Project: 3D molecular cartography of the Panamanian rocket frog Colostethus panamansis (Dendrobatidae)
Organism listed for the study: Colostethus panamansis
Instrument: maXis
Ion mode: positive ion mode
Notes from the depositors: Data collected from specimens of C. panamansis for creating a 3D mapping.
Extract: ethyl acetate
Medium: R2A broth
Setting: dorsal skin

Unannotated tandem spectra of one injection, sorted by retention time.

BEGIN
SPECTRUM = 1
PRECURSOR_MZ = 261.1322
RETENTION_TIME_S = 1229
mz;rel. int.
105.0672;9
106.0708;7
147.1003;5
148.1013;6
151.0868;7
179.1591;7
182.1559;6
186.0466;6
244.1127;5
252.1278;11
261.1333;100
END

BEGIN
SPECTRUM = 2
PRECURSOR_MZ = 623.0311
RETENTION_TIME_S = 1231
mz;rel. int.
245.9382;5
269.9357;5
287.9490;6
289.9340;5
289.9921;5
290.9266;6
291.9385;5
331.9546;10
333.9431;4
351.9609;10
352.9474;5
393.9640;17
394.9722;4
395.9582;7
413.9787;12
415.9716;11
455.9857;20
457.9657;4
475.9940;22
477.9908;36
478.9867;6
540.0051;80
540.9659;5
541.0134;16
558.0147;33
623.0359;100
END

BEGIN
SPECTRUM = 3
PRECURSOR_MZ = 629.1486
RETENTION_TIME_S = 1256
mz;rel. int.
97.0309;39
110.0686;4
112.0516;6
152.0564;100
162.0896;4
181.0540;9
187.1045;4
193.0476;4
195.0742;5
202.8896;4
225.0595;4
247.9460;5
249.0277;7
291.0471;5
308.1515;5
309.0346;4
335.1169;5
357.8814;4
371.8234;5
438.1281;6
441.4214;6
457.0969;5
478.0889;18
536.4380;5
550.0136;5
561.9240;4
589.1187;6
622.0392;4
END

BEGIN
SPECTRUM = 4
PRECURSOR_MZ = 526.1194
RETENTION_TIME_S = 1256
mz;rel. int.
97.0306;6
99.0014;7
120.0797;9
142.0692;8
152.0577;100
153.0591;13
164.9219;6
171.0735;6
184.1130;6
190.0687;7
195.0086;8
213.0197;18
257.0793;6
296.1132;11
299.9097;6
300.0363;6
302.0391;6
304.0732;6
314.0968;7
315.1228;6
315.8799;6
339.9609;6
357.4227;6
362.1304;7
394.7031;6
398.1243;6
423.0054;6
442.8952;6
END

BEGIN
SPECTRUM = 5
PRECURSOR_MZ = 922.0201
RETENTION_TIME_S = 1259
mz;rel. int.
127.0370;10
152.0558;18
161.0898;8
166.0586;9
184.1256;10
213.0825;7
224.0757;8
227.1087;7
241.0781;8
298.1142;8
316.1053;8
351.2013;7
366.0645;7
398.0770;9
478.0799;10
481.9812;7
505.1150;9
508.4583;8
533.9704;7
561.9459;9
600.3558;9
677.3121;9
692.9341;7
711.9958;9
714.3373;7
723.6198;10
884.7593;7
922.0099;100
END

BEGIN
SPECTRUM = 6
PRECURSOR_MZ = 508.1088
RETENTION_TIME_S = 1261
mz;rel. int.
98.9886;8
111.0414;6
120.0792;9
150.0941;7
152.0569;29
161.0593;6
183.1151;7
199.0232;7
230.0715;13
232.0826;7
233.0714;6
239.0443;6
254.0875;11
260.0760;6
271.0201;8
278.0837;18
296.1010;100
297.0551;7
298.1140;16
312.1514;7
354.4177;6
369.9875;11
376.2160;9
378.1569;8
400.6956;6
482.2500;7
484.5269;7
492.5012;7
END
